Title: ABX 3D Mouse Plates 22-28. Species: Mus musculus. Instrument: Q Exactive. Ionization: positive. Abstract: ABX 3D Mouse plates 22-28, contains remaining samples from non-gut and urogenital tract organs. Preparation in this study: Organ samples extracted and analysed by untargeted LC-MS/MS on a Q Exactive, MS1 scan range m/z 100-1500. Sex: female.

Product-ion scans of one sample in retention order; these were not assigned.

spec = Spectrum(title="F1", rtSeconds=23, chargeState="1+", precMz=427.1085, mz_array=np.array([97.028,136.062,159.028,177.033,291.069,298.052]), intensity_array=np.array([21,456,999,22,336,27]))

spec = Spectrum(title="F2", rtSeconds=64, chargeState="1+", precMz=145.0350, mz_array=np.array([84.960,97.008,104.008,121.966,122.019,145.035]), intensity_array=np.array([173,47,38,26,999,28]))

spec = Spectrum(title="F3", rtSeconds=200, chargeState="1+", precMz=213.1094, mz_array=np.array([54.063,84.960,88.075,141.000,145.043,213.110]), intensity_array=np.array([54,251,85,116,89,999]))

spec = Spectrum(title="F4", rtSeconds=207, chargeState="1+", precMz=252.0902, mz_array=np.array([54.024,229.074,245.837,247.085]), intensity_array=np.array([39,999,52,293]))

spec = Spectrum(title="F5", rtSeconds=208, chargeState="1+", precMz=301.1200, mz_array=np.array([70.935,121.101,224.940,227.118,245.137,255.112,257.131,301.118]), intensity_array=np.array([30,56,38,180,133,999,46,154]))

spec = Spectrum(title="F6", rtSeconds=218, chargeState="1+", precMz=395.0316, mz_array=np.array([76.939,228.767,311.762,349.031,352.015,367.038,368.042,385.048]), intensity_array=np.array([41,41,43,207,68,926,63,999]))

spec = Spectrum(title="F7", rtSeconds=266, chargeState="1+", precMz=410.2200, mz_array=np.array([96.073,137.147,229.074,247.083,269.104,272.013,331.828,333.172,351.185,369.195,370.200,387.202,401.057]), intensity_array=np.array([36,37,380,75,51,33,41,74,174,999,56,42,38]))

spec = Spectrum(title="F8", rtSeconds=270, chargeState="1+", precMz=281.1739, mz_array=np.array([57.034,67.054,79.054,81.070,83.049,91.054,93.070,95.049,95.085,105.070,107.085,119.086,133.101,145.101,147.117,161.132,171.117,281.172]), intensity_array=np.array([240,586,999,668,362,562,834,204,521,565,397,331,228,192,643,194,492,536]))

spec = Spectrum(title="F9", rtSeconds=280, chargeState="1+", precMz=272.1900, mz_array=np.array([84.960,84.964,86.117,145.102,192.910,198.080,209.913,218.869,272.190]), intensity_array=np.array([342,60,56,66,242,62,68,64,999]))

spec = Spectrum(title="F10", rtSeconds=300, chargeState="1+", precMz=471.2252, mz_array=np.array([69.049,69.974,124.016,333.174,334.176,351.184,352.184,374.199,407.211]), intensity_array=np.array([37,41,45,881,94,999,175,52,273]))

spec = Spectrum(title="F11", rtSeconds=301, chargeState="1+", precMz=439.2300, mz_array=np.array([80.988,95.085,96.018,97.026,169.047,172.081,267.888,279.940]), intensity_array=np.array([142,171,218,250,999,171,190,173]))

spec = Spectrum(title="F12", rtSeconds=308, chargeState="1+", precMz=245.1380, mz_array=np.array([55.055,57.034,67.055,79.054,83.086,84.960,97.101,105.998,107.085,124.888,125.096,134.963,135.081,138.964,171.102,189.112,240.909,245.136]), intensity_array=np.array([239,86,106,70,114,73,999,63,278,58,969,56,62,57,127,886,132,554]))

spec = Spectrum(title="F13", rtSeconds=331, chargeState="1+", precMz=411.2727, mz_array=np.array([65.958,206.987,282.062,315.190,377.809,411.271]), intensity_array=np.array([21,31,26,27,27,999]))

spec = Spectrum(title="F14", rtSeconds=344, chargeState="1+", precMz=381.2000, mz_array=np.array([66.884,82.057,102.012,124.049,231.264,306.988,307.025,381.205]), intensity_array=np.array([148,182,153,143,175,169,197,999]))

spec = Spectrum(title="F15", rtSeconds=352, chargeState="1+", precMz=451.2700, mz_array=np.array([56.014,80.948,106.041,281.730,311.256,311.715,335.219,391.246,451.266]), intensity_array=np.array([30,145,34,39,57,35,61,42,999]))

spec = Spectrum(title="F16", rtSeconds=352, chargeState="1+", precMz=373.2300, mz_array=np.array([52.061,156.862,270.732,333.151,333.204]), intensity_array=np.array([294,247,246,529,999]))

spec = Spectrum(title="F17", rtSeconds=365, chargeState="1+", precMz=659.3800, mz_array=np.array([56.896,179.152,229.076,331.157,332.035,349.168,367.179,368.183,478.104,509.284]), intensity_array=np.array([34,43,41,156,43,999,827,48,44,50]))

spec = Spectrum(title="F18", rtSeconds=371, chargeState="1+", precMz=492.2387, mz_array=np.array([136.931,154.941,155.010,172.952,190.962,192.958,197.984,210.967,215.994,228.978,313.204,337.272,393.172,431.185,449.197,450.202,467.209,492.240]), intensity_array=np.array([174,253,27,350,35,64,131,370,35,230,30,27,120,162,999,77,104,168]))

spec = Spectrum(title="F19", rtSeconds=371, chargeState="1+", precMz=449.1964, mz_array=np.array([67.050,77.918,96.009,136.931,154.941,172.952,190.962,192.957,210.968,228.978,246.988,312.804,373.398,393.168,431.186,449.197]), intensity_array=np.array([36,34,31,194,435,583,154,43,384,378,42,36,35,60,141,999]))

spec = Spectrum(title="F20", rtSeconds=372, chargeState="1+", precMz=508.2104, mz_array=np.array([57.070,57.986,61.033,104.107,140.068,180.191,182.901,184.073,195.946,210.151,213.956,262.977,269.981,284.708,297.261,367.320]), intensity_array=np.array([43,39,44,54,271,40,43,50,103,43,999,49,436,48,48,507]))

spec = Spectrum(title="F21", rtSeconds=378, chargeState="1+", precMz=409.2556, mz_array=np.array([59.068,99.080,203.861,293.210,341.205,409.256]), intensity_array=np.array([23,31,25,374,200,999]))

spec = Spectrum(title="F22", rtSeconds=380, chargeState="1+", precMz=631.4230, mz_array=np.array([317.178,318.181,335.189,336.193,353.199,358.205]), intensity_array=np.array([480,52,999,93,180,43]))

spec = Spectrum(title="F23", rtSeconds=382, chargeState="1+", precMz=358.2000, mz_array=np.array([152.001,166.862,184.073,317.178,318.179,335.188,336.192,353.200,358.203]), intensity_array=np.array([23,21,30,516,28,999,100,110,37]))

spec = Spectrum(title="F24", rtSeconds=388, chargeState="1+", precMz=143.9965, mz_array=np.array([56.965,62.929,70.013,79.018,84.960,88.023,97.008,102.970,103.955,116.001,116.972,120.023,120.965,120.980,121.966,122.019,140.029]), intensity_array=np.array([25,180,105,481,999,201,64,157,79,28,87,79,163,26,937,793,21]))

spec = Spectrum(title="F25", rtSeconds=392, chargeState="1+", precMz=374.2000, mz_array=np.array([68.905,101.045,190.951,333.174,351.184,369.195]), intensity_array=np.array([42,48,49,415,999,227]))

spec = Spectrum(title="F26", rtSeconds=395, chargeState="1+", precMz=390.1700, mz_array=np.array([72.937,301.037,331.135,349.146,349.235,350.148,367.157,368.160]), intensity_array=np.array([57,41,38,747,222,48,999,78]))

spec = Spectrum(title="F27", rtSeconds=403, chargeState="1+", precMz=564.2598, mz_array=np.array([57.070,136.931,154.941,155.010,172.952,184.073,190.963,192.956,210.968,228.978,267.988,341.304,421.203,459.217,477.228,478.231,495.239,534.248]), intensity_array=np.array([36,192,332,56,377,274,46,40,367,238,53,99,43,215,999,58,61,300]))

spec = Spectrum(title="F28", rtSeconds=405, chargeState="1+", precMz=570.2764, mz_array=np.array([124.937,142.948,214.988,216.985,234.995,465.235,466.238,483.245,484.247,570.274]), intensity_array=np.array([281,83,29,83,117,999,91,617,40,34]))

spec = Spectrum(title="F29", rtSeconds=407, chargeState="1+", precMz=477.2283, mz_array=np.array([77.052,83.007,111.123,136.931,154.941,172.952,190.962,192.957,209.201,210.967,212.981,228.978,246.988,341.237,401.105,421.201,459.219,477.228]), intensity_array=np.array([21,22,24,242,512,604,141,49,28,407,27,450,39,38,31,56,150,999]))

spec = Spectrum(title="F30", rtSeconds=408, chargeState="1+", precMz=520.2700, mz_array=np.array([75.946,136.931,138.933,154.941,172.952,184.073,197.984,210.967,228.978,277.801,305.140,421.205,459.217,477.227,478.232,495.238,520.272]), intensity_array=np.array([44,270,46,394,383,62,116,387,266,50,56,68,103,999,198,92,178]))

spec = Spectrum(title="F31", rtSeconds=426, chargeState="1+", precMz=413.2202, mz_array=np.array([293.178,294.181,311.188,312.192,329.199,334.204,367.215,413.222]), intensity_array=np.array([457,40,999,92,100,29,150,27]))

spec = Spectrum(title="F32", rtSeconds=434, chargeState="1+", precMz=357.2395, mz_array=np.array([90.976,111.044,184.073,264.268,357.239]), intensity_array=np.array([310,67,518,300,999]))

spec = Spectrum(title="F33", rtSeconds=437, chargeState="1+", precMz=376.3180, mz_array=np.array([50.308,68.877,84.960,87.138,376.318]), intensity_array=np.array([17,20,166,22,999]))

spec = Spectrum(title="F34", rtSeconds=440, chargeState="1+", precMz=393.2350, mz_array=np.array([56.965,203.004,319.193,320.196,337.205,338.208,360.220]), intensity_array=np.array([45,49,999,156,908,77,72]))

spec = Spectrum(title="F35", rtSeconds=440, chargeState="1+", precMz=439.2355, mz_array=np.array([319.194,320.198,337.204,338.208,360.220,393.230]), intensity_array=np.array([999,97,866,74,36,108]))

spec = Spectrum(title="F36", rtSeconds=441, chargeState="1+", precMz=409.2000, mz_array=np.array([80.948,84.960,153.149,192.135,249.850,257.789,287.906,331.134,333.151,335.166,336.170,354.363,409.205]), intensity_array=np.array([39,34,30,35,30,29,30,40,171,999,124,35,51]))

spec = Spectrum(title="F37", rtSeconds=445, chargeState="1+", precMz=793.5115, mz_array=np.array([184.073,319.194,320.196,337.168,337.204,338.206,393.230,439.235]), intensity_array=np.array([85,999,84,34,919,78,450,83]))

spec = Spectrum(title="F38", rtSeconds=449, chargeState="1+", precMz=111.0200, mz_array=np.array([69.045,69.070,70.065,70.942,72.937,77.999,78.999,83.061,87.004,88.004,88.952,89.002,90.948,93.045,96.009,97.009,98.007]), intensity_array=np.array([26,25,28,88,24,111,29,33,618,999,37,213,25,21,47,375,104]))

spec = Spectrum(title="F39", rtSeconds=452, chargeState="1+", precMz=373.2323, mz_array=np.array([77.106,135.985,137.941,191.029,331.224,332.229,373.231]), intensity_array=np.array([23,27,24,91,351,120,999]))

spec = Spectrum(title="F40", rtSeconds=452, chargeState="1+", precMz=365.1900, mz_array=np.array([72.937,279.104,281.119,283.135,299.130,301.145,302.148,319.156,320.159,324.161,337.163,342.172]), intensity_array=np.array([32,101,270,164,156,999,85,495,31,63,41,51]))

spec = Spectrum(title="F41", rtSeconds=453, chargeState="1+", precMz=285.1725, mz_array=np.array([63.048,106.028,188.032,189.004,285.172]), intensity_array=np.array([707,628,727,690,999]))

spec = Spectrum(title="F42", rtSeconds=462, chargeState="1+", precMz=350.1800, mz_array=np.array([72.937,90.948,237.057,305.118,307.134,308.153,309.150,310.152,325.145,327.161,328.164,350.177]), intensity_array=np.array([64,29,30,102,478,42,999,76,78,806,57,60]))

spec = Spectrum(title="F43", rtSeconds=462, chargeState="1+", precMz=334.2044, mz_array=np.array([56.965,293.178,294.182,311.188,312.192,329.200,334.203]), intensity_array=np.array([34,465,45,999,110,100,50]))

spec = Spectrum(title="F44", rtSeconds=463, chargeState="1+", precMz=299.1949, mz_array=np.array([68.997,74.060,191.101,299.195]), intensity_array=np.array([68,78,80,999]))

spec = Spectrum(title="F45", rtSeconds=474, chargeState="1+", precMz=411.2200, mz_array=np.array([72.937,90.947,146.974,237.056,255.067,333.151,335.166,336.172,337.182,338.185,353.178,355.193,356.196,378.208,411.219]), intensity_array=np.array([38,43,127,32,41,120,523,51,999,110,54,752,57,54,88]))

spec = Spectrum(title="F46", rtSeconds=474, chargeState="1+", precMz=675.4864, mz_array=np.array([319.194,320.197,321.209,322.214,337.204,338.208,339.221,340.224,357.232,395.246,675.478]), intensity_array=np.array([999,95,498,36,911,106,749,72,79,125,34]))

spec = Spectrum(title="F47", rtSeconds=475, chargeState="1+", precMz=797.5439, mz_array=np.array([86.096,184.073,321.209,322.212,339.220,340.224,357.231,362.238,395.246,441.252]), intensity_array=np.array([24,128,614,45,999,62,65,42,388,188]))

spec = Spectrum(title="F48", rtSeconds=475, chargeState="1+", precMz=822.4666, mz_array=np.array([62.982,86.096,88.997,162.907,184.073,325.211,327.226,328.230,427.151,430.175,444.154,822.467]), intensity_array=np.array([65,38,236,77,272,31,999,73,34,142,51,66]))

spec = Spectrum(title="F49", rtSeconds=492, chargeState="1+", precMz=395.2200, mz_array=np.array([116.971,116.984,131.000,158.995,170.994,173.011,174.990,177.005,181.052,185.010,187.026,189.005,203.021,209.084,313.168,330.181,331.177,349.187]), intensity_array=np.array([224,179,171,192,189,395,417,293,108,97,108,541,201,100,368,107,999,449]))

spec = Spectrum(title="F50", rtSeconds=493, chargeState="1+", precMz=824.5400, mz_array=np.array([57.070,71.086,81.070,86.096,95.086,96.857,146.982,184.073,259.938,466.090]), intensity_array=np.array([38,42,45,458,46,38,999,365,40,52]))

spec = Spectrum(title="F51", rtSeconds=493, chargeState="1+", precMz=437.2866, mz_array=np.array([90.977,91.915,157.181,175.007,176.985,177.006,189.006,256.224,301.210,315.164,331.178,332.179,333.173,349.186,351.181,373.206,419.152,437.286]), intensity_array=np.array([89,54,45,70,63,52,77,53,109,51,184,49,99,103,64,48,51,999]))

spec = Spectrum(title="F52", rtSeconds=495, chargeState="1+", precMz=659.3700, mz_array=np.array([59.049,90.977,301.210,302.214,538.990]), intensity_array=np.array([160,999,524,76,86]))

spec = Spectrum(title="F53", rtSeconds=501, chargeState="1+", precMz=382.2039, mz_array=np.array([132.995,144.996,172.990,176.985,183.048,185.011,187.006,189.005,190.009,191.000,197.063,201.021,205.017,211.079,215.038,339.165,340.188,341.179]), intensity_array=np.array([276,172,266,589,178,84,677,293,156,999,85,398,483,84,75,201,155,537]))

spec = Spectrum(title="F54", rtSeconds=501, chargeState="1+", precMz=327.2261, mz_array=np.array([63.085,114.027,178.195,285.297,302.679,327.226]), intensity_array=np.array([15,22,20,115,26,999]))

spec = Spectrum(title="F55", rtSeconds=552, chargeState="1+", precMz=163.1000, mz_array=np.array([55.935,71.930,72.937,89.940,90.948,105.034,113.964,121.076,122.071,123.079,131.974,136.086,163.098]), intensity_array=np.array([28,23,287,22,125,85,999,21,76,45,352,20,696]))

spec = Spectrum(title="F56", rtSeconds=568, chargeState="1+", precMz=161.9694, mz_array=np.array([54.971,111.967]), intensity_array=np.array([498,999]))

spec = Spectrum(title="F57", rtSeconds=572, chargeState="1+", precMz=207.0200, mz_array=np.array([115.964,124.087,133.974,148.087,156.991,165.113,165.990,184.001]), intensity_array=np.array([999,23,277,22,42,52,89,114]))

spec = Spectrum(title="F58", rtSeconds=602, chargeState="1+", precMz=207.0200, mz_array=np.array([115.964,116.972,133.974,156.991,165.113,165.991,184.001]), intensity_array=np.array([999,48,297,48,37,105,137]))

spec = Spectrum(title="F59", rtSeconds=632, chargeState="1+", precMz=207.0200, mz_array=np.array([115.964,133.974,156.991,165.112,165.991,184.001]), intensity_array=np.array([999,324,56,34,88,154]))

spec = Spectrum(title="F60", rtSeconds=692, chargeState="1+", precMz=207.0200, mz_array=np.array([115.964,116.972,133.974,165.113,165.991,184.001]), intensity_array=np.array([999,46,259,27,81,147]))

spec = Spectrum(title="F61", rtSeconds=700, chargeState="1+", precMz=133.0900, mz_array=np.array([59.931,61.027,64.928,89.002,89.060,90.000,98.007,99.006,110.061,118.967,122.113,123.964]), intensity_array=np.array([48,43,667,503,999,80,255,47,58,174,43,482]))

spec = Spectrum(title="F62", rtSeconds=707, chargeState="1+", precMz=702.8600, mz_array=np.array([90.977,158.964,184.073,226.951,227.955,294.939,362.926,430.914]), intensity_array=np.array([550,601,112,999,22,33,132,26]))

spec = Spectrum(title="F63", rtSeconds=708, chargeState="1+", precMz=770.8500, mz_array=np.array([81.070,90.977,158.964,195.002,204.855,226.951,258.969,294.937,362.928]), intensity_array=np.array([41,573,784,71,43,999,44,235,64]))
